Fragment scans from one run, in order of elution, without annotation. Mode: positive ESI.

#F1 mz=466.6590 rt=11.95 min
{"msms": {"146.147": 51.4,"158.998": 59.7,"191.097": 77.8,"227.003": 100.0,"329.234": 54.2,"401.266": 51.4,"419.434": 50.0}}

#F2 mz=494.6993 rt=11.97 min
{"msms": {"159.000": 10.7,"227.004": 100.0,"295.008": 8.2,"363.009": 8.5,"478.547": 8.1,"492.655": 9.2}}

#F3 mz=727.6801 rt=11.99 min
{"msms": {"104.009": 8.6,"122.094": 11.1,"161.115": 9.0,"182.188": 10.1,"226.953": 41.7,"242.928": 8.4,"252.877": 9.0,"254.884": 8.1,"288.180": 10.1,"294.938": 9.0,"309.194": 15.4,"312.295": 8.4,"352.899": 9.0,"362.925": 24.8,"388.859": 9.4,"391.871": 8.1,"394.871": 8.6,"422.895": 9.0,"430.925": 18.2,"434.403": 13.1,"441.292": 9.8,"488.877": 9.2,"524.830": 27.6,"525.827": 8.8,"570.389": 9.0,"592.830": 12.2,"600.811": 8.4,"641.385": 9.8,"660.802": 10.5,"674.717": 8.4,"685.434": 100.0,"686.448": 32.5,"688.445": 14.8,"693.169": 8.6,"720.146": 10.9,"724.757": 10.7}}

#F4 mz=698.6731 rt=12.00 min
{"msms": {"90.973": 6.5,"128.953": 6.0,"158.963": 20.3,"164.182": 8.6,"171.199": 7.1,"195.798": 6.5,"226.833": 9.8,"226.950": 100.0,"294.932": 8.7,"306.888": 6.2,"311.291": 12.7,"352.893": 5.6,"362.928": 17.3,"422.879": 6.2,"430.198": 7.5,"430.914": 59.0,"431.934": 5.6,"458.404": 6.0,"494.579": 5.7,"498.903": 15.2,"522.584": 6.2,"566.888": 15.2,"567.896": 10.5,"570.394": 7.5,"571.399": 4.8,"626.856": 5.6,"630.274": 6.7,"634.877": 17.9,"639.180": 5.9,"665.916": 6.8,"669.454": 8.7,"695.408": 6.0,"695.542": 5.1,"695.923": 7.8,"696.648": 11.4}}

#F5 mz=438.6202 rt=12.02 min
{"msms": {"109.124": 69.1,"362.115": 74.6,"369.087": 83.6,"371.250": 100.0,"418.502": 72.7,"436.191": 69.1}}

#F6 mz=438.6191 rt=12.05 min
{"msms": {"225.200": 72.2,"258.719": 92.6,"284.708": 100.0,"301.241": 50.0,"327.860": 77.8,"333.278": 70.4,"371.017": 83.3,"371.048": 87.1,"391.065": 74.1}}

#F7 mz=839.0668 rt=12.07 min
{"msms": {"120.149": 5.1,"158.997": 19.8,"164.055": 5.6,"167.213": 5.0,"176.156": 5.4,"208.928": 6.3,"225.046": 7.1,"227.000": 100.0,"228.005": 5.5,"247.260": 4.8,"252.932": 6.3,"264.176": 5.1,"266.023": 5.6,"273.240": 5.4,"287.264": 6.3,"295.005": 14.1,"298.984": 5.0,"301.285": 4.8,"320.233": 6.0,"363.003": 17.3,"363.996": 5.6,"431.013": 16.9,"432.005": 8.3,"528.449": 5.5,"531.037": 5.0,"567.016": 33.1,"568.023": 10.4,"569.023": 4.2,"569.502": 5.4,"581.348": 4.7,"631.428": 5.1,"635.022": 21.7,"645.617": 4.8,"703.017": 36.5,"704.035": 4.6,"705.033": 4.3}}

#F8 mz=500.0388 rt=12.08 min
{"msms": {"90.997": 4.6,"158.998": 19.5,"226.119": 4.2,"227.000": 100.0,"284.326": 4.3,"363.011": 9.5,"431.005": 10.2,"431.103": 4.0,"479.551": 5.6,"480.560": 9.1,"496.689": 6.4,"496.926": 6.4,"497.450": 4.0,"497.560": 8.4,"497.684": 8.1}}

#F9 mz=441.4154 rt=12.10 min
{"msms": {"158.995": 73.1,"188.141": 77.6,"212.990": 65.6,"223.035": 70.1,"226.990": 71.6,"232.085": 74.6,"253.737": 58.2,"264.963": 59.7,"279.943": 100.0,"300.272": 56.7,"306.966": 71.6,"312.705": 61.2,"316.222": 71.6,"316.880": 61.2,"321.931": 65.6,"327.232": 73.1,"329.786": 82.1,"343.746": 61.2,"345.861": 85.1,"352.896": 95.5,"357.221": 58.2,"362.431": 58.2,"370.893": 67.2,"371.244": 62.7,"372.239": 89.5,"374.960": 58.2,"376.403": 74.6,"384.467": 58.2,"401.098": 56.7,"430.913": 65.6,"438.195": 80.6,"438.524": 61.2,"438.883": 79.1,"438.937": 67.2,"439.446": 74.6,"439.840": 65.6}}

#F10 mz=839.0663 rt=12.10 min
{"msms": {"158.996": 9.1,"159.997": 10.5,"227.001": 100.0,"227.033": 6.8,"228.000": 6.6,"270.012": 6.0,"295.003": 6.9,"347.183": 6.0,"353.255": 7.1,"362.007": 6.0,"363.007": 21.8,"383.398": 5.6,"387.192": 6.9,"420.988": 6.5,"430.013": 6.0,"431.007": 11.0,"432.002": 6.0,"455.688": 5.6,"498.569": 6.5,"499.007": 9.1,"501.012": 7.8,"533.003": 6.6,"559.359": 5.6,"567.015": 43.1,"568.013": 9.3,"569.023": 6.6,"569.545": 6.8,"613.254": 5.6,"635.014": 14.0,"636.035": 5.7,"703.021": 34.9,"704.023": 12.8,"704.138": 5.2,"763.001": 6.0,"771.026": 12.5,"825.207": 7.8}}

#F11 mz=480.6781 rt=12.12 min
{"msms": {"132.135": 22.3,"158.998": 41.5,"174.976": 20.2,"204.136": 23.9,"215.159": 21.3,"227.003": 59.1,"228.282": 20.7,"253.229": 22.3,"255.305": 20.7,"303.689": 21.3,"315.230": 23.4,"316.996": 27.7,"358.915": 20.2,"363.002": 26.1,"364.445": 30.3,"384.462": 24.5,"405.426": 23.4,"419.184": 22.3,"421.344": 14.9,"434.958": 21.3,"439.153": 25.5,"440.919": 21.3,"441.393": 100.0,"442.403": 65.9,"443.339": 21.3,"443.401": 19.7,"447.181": 21.8,"458.964": 29.8,"466.268": 22.9,"477.511": 18.6}}

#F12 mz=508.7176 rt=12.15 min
{"msms": {"227.050": 45.5,"273.090": 40.2,"279.336": 35.7,"293.239": 28.6,"297.369": 33.0,"330.851": 46.4,"371.334": 25.9,"371.421": 35.7,"372.339": 37.5,"379.386": 44.6,"441.501": 100.0,"442.518": 37.5,"445.991": 36.6,"446.782": 35.7,"453.977": 35.7,"464.722": 26.8,"465.433": 33.9,"468.065": 33.9,"478.868": 37.5,"480.473": 34.8,"490.019": 33.0,"492.724": 38.4,"504.111": 68.7,"505.569": 58.9,"506.789": 48.2,"507.047": 43.7}}

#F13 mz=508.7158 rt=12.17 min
{"msms": {"107.989": 74.3,"176.896": 64.3,"207.879": 67.1,"227.003": 62.8,"256.322": 77.1,"285.022": 67.1,"291.174": 54.3,"306.959": 60.0,"398.812": 70.0,"409.505": 65.7,"431.020": 90.0,"434.934": 71.4,"441.400": 97.1,"442.238": 65.7,"442.411": 51.4,"465.710": 60.0,"474.424": 55.7,"504.011": 51.4,"506.297": 50.0,"506.677": 100.0}}

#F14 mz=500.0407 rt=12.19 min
{"msms": {"145.030": 5.3,"157.206": 7.0,"158.999": 18.1,"184.931": 4.8,"227.001": 100.0,"227.035": 6.3,"227.078": 4.7,"228.005": 12.3,"229.005": 4.7,"252.936": 5.5,"295.007": 8.6,"298.991": 7.4,"320.930": 8.3,"363.007": 25.8,"364.019": 8.8,"400.942": 5.2,"430.095": 6.8,"431.009": 4.8,"456.929": 5.7,"479.553": 9.4,"480.556": 9.5,"481.573": 6.0,"496.668": 10.6,"496.680": 4.0,"496.927": 5.7,"497.562": 5.6,"497.688": 15.1,"497.765": 4.8}}

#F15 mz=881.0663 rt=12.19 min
{"msms": {"146.147": 17.7,"174.974": 15.6,"217.144": 13.5,"227.000": 54.2,"241.210": 14.6,"336.372": 13.2,"363.016": 30.9,"402.985": 15.6,"422.987": 17.0,"466.653": 24.3,"468.688": 13.2,"472.998": 28.1,"484.496": 16.3,"494.502": 13.2,"515.338": 14.2,"515.389": 14.9,"530.313": 13.9,"531.372": 20.5,"549.374": 28.5,"551.529": 13.2,"559.353": 20.1,"567.011": 24.0,"585.932": 13.2,"589.362": 13.2,"591.395": 100.0,"592.469": 22.6,"607.392": 28.5,"608.397": 62.8,"609.405": 97.6,"610.037": 13.5,"809.709": 16.3,"813.028": 13.9,"840.042": 13.9,"851.765": 16.7,"869.752": 33.0,"878.786": 16.3}}

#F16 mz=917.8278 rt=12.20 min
{"msms": {"226.949": 9.0,"495.568": 4.6,"547.236": 4.1,"551.262": 100.0,"552.267": 50.1,"553.271": 17.1,"579.257": 8.8,"580.253": 6.1,"607.245": 13.7,"608.266": 5.0,"621.267": 6.5,"639.283": 27.5,"640.284": 8.7,"830.563": 14.5,"831.571": 9.8}}

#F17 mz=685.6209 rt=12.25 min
{"msms": {"102.849": 31.3,"150.160": 30.0,"157.967": 36.0,"206.192": 31.3,"227.003": 100.0,"228.000": 28.0,"242.113": 27.3,"242.977": 28.7,"243.996": 29.3,"263.180": 36.0,"283.173": 28.0,"302.297": 30.7,"352.982": 41.3,"363.010": 39.3,"364.022": 42.0,"381.012": 23.3,"384.322": 27.3,"424.372": 28.0,"431.022": 37.3,"441.397": 31.3,"475.053": 30.0,"499.023": 34.7,"522.713": 22.0,"522.759": 36.0,"548.435": 26.0,"565.402": 23.3,"567.024": 51.3,"607.958": 23.3,"622.155": 28.7,"635.029": 36.6,"645.690": 27.3,"659.884": 28.0,"679.940": 25.3,"682.625": 38.7,"683.603": 24.0,"683.679": 32.0}}

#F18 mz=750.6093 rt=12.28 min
{"msms": {"59.036": 6.5,"158.992": 6.4,"242.987": 5.4,"244.007": 12.5,"249.947": 7.2,"255.065": 7.8,"264.038": 5.7,"317.980": 5.5,"320.930": 6.2,"363.006": 11.0,"402.036": 5.8,"441.386": 6.2,"446.987": 5.7,"448.031": 7.2,"475.064": 7.6,"494.671": 5.8,"502.981": 5.5,"516.517": 6.8,"549.953": 5.4,"557.983": 5.8,"599.399": 6.2,"613.084": 6.5,"631.546": 6.8,"637.106": 6.1,"657.203": 5.9,"686.596": 5.5,"696.513": 5.5,"709.543": 100.0,"710.545": 46.8,"711.542": 40.9,"712.469": 6.7,"712.542": 24.6,"713.364": 6.7,"746.994": 5.8,"748.078": 5.7,"749.017": 7.8}}

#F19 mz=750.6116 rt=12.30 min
{"msms": {"158.959": 8.1,"226.949": 14.1,"227.944": 4.1,"362.924": 7.2,"441.290": 4.0,"446.898": 4.3,"637.714": 4.0,"654.323": 5.1,"693.340": 4.5,"694.350": 4.5,"695.347": 4.1,"705.485": 6.6,"709.378": 100.0,"709.885": 6.4,"710.380": 45.4,"711.375": 58.9,"712.376": 26.5,"713.372": 6.1,"746.815": 5.2,"747.849": 11.6}}

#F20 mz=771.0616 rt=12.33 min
{"msms": {"111.091": 5.7,"144.819": 5.4,"158.962": 20.3,"193.005": 5.9,"216.066": 4.7,"226.949": 100.0,"227.954": 4.8,"228.949": 5.3,"233.070": 5.4,"282.305": 4.6,"294.935": 13.0,"301.170": 5.1,"321.786": 4.8,"352.860": 6.2,"354.938": 5.6,"362.922": 22.4,"363.930": 4.6,"365.800": 5.6,"413.278": 6.3,"417.013": 9.6,"430.912": 36.4,"430.989": 7.4,"431.905": 4.9,"473.059": 8.0,"498.903": 31.2,"499.898": 12.1,"502.247": 4.6,"527.390": 5.6,"566.883": 19.2,"567.876": 6.2,"570.388": 5.4,"634.876": 18.5,"669.175": 5.4,"702.867": 14.6,"727.479": 8.4,"769.557": 4.8}}

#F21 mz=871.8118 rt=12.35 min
{"msms": {"59.091": 16.8,"158.999": 40.3,"206.099": 19.5,"227.002": 100.0,"254.960": 16.2,"294.996": 20.5,"295.159": 14.9,"362.175": 13.5,"363.011": 48.8,"403.134": 16.8,"431.014": 45.9,"432.035": 19.8,"433.010": 14.2,"433.849": 16.2,"457.390": 16.2,"487.767": 14.9,"499.017": 22.8,"528.982": 14.2,"533.375": 48.8,"534.379": 34.7,"567.022": 23.1,"592.400": 79.6,"593.164": 19.8,"593.412": 72.9,"594.410": 46.9,"595.409": 13.9,"613.443": 13.9,"635.025": 19.8,"641.973": 14.5,"703.026": 16.5,"792.004": 16.8,"832.464": 19.8,"841.955": 15.8,"867.762": 16.5,"868.754": 16.2,"869.754": 15.8}}

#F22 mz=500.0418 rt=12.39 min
{"msms": {"112.933": 4.4,"124.938": 4.5,"159.000": 11.9,"159.028": 4.0,"226.923": 6.2,"227.002": 100.0,"295.007": 10.6,"363.007": 22.4,"364.014": 5.3,"366.975": 4.0,"376.094": 4.9,"431.017": 6.9,"456.934": 4.4,"480.563": 5.1,"498.419": 4.7}}

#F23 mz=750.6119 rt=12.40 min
{"msms": {"693.345": 4.3,"709.381": 100.0,"710.384": 41.4,"711.379": 59.3,"712.382": 17.8,"713.386": 4.1}}

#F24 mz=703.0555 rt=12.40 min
{"msms": {"147.122": 7.7,"149.100": 5.9,"158.936": 6.7,"158.963": 31.5,"163.106": 6.3,"226.949": 100.0,"227.953": 6.0,"254.901": 7.4,"289.094": 10.5,"290.103": 10.3,"293.006": 6.3,"294.937": 23.2,"306.082": 5.8,"307.116": 7.1,"345.158": 27.7,"360.914": 7.1,"362.927": 31.0,"401.230": 11.9,"427.812": 5.9,"430.912": 94.8,"431.912": 16.3,"467.238": 6.0,"495.572": 10.8,"498.904": 25.2,"499.910": 6.4,"515.903": 7.1,"566.892": 29.2,"569.380": 8.9,"570.390": 5.8,"570.979": 5.9,"601.842": 5.6,"634.865": 8.9,"669.465": 5.9,"698.988": 5.9,"699.728": 7.3,"700.446": 5.9}}

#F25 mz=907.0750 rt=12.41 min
{"msms": {"226.949": 64.3,"294.937": 7.4,"362.926": 8.8,"430.909": 10.2,"441.296": 5.4,"498.902": 11.6,"511.251": 7.9,"537.225": 53.4,"538.227": 17.5,"552.270": 5.7,"555.237": 42.7,"556.239": 8.9,"557.234": 6.0,"566.890": 5.8,"569.253": 6.6,"571.233": 9.3,"572.243": 13.2,"581.218": 44.0,"582.219": 19.9,"583.230": 7.3,"587.261": 20.1,"588.260": 10.4,"599.226": 10.3,"613.243": 33.9,"614.243": 18.1,"625.295": 11.0,"626.317": 5.7,"631.252": 100.0,"632.253": 39.1,"634.878": 21.1,"661.301": 5.4,"702.861": 7.2,"770.848": 8.5,"838.831": 6.6,"903.595": 22.3,"904.580": 9.3}}

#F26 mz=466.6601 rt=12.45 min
{"msms": {"158.150": 70.2,"226.944": 68.7,"226.986": 100.0,"228.983": 80.6,"242.241": 64.1,"242.285": 43.3,"263.120": 55.2,"270.321": 74.6,"362.926": 65.6,"385.176": 83.6,"452.471": 67.1,"464.513": 65.6}}

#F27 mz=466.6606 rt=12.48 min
{"msms": {"201.052": 28.5,"219.092": 35.8,"219.119": 37.4,"226.950": 100.0,"229.232": 45.5,"265.961": 39.0,"268.303": 44.7,"272.985": 30.1,"330.121": 29.3,"330.251": 28.5,"352.739": 29.3,"362.928": 41.5,"408.041": 32.5,"420.240": 30.1,"429.330": 37.4,"430.910": 39.0,"464.421": 35.0,"464.481": 30.1,"464.513": 30.1}}

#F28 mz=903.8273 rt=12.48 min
{"msms": {"158.960": 18.1,"226.948": 100.0,"227.956": 9.4,"362.922": 38.0,"430.905": 29.6,"441.296": 13.0,"459.206": 8.6,"477.234": 10.4,"498.893": 16.1,"506.223": 8.6,"511.240": 13.8,"537.219": 43.9,"538.244": 18.4,"552.261": 11.4,"553.328": 9.3,"555.230": 22.8,"565.279": 13.8,"576.260": 14.0,"581.212": 26.0,"587.263": 16.6,"599.223": 19.3,"606.293": 9.6,"607.247": 15.4,"613.236": 14.1,"624.289": 29.8,"625.296": 45.7,"626.298": 15.0,"627.280": 9.9,"631.249": 44.9,"632.261": 16.1,"634.877": 29.0,"635.857": 9.4,"661.292": 24.7,"702.854": 20.3,"770.839": 24.9,"838.833": 13.2}}

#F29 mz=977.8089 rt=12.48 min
{"msms": {"158.960": 11.8,"226.948": 100.0,"227.953": 7.5,"259.208": 6.8,"294.935": 13.1,"295.952": 8.2,"310.903": 10.9,"323.973": 7.2,"362.925": 19.0,"430.910": 48.2,"431.916": 11.8,"438.494": 7.2,"441.283": 9.5,"498.892": 17.6,"523.591": 13.8,"566.880": 14.0,"581.201": 12.8,"598.182": 8.6,"598.230": 7.5,"613.242": 7.5,"631.248": 17.9,"631.306": 7.3,"632.247": 11.2,"634.875": 9.5,"702.857": 31.0,"770.868": 11.2,"813.421": 6.8,"838.828": 34.8,"872.520": 12.1,"906.826": 9.8,"909.542": 23.3,"910.553": 19.1,"911.558": 14.9,"931.523": 14.6,"932.525": 9.0,"941.330": 7.5}}

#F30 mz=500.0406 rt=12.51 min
{"msms": {"158.962": 21.1,"184.883": 6.4,"226.949": 100.0,"252.871": 4.4,"294.939": 5.0,"320.859": 4.7,"362.922": 27.2,"430.905": 7.4,"496.566": 4.4,"497.322": 4.1}}

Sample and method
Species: Cyanobacteria
Acquired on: maXis
Preparation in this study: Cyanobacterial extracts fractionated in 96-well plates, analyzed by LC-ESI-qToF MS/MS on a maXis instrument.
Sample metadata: method: LC-ESI-qToF MS/MS, maXis
Data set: Cyanobacteria
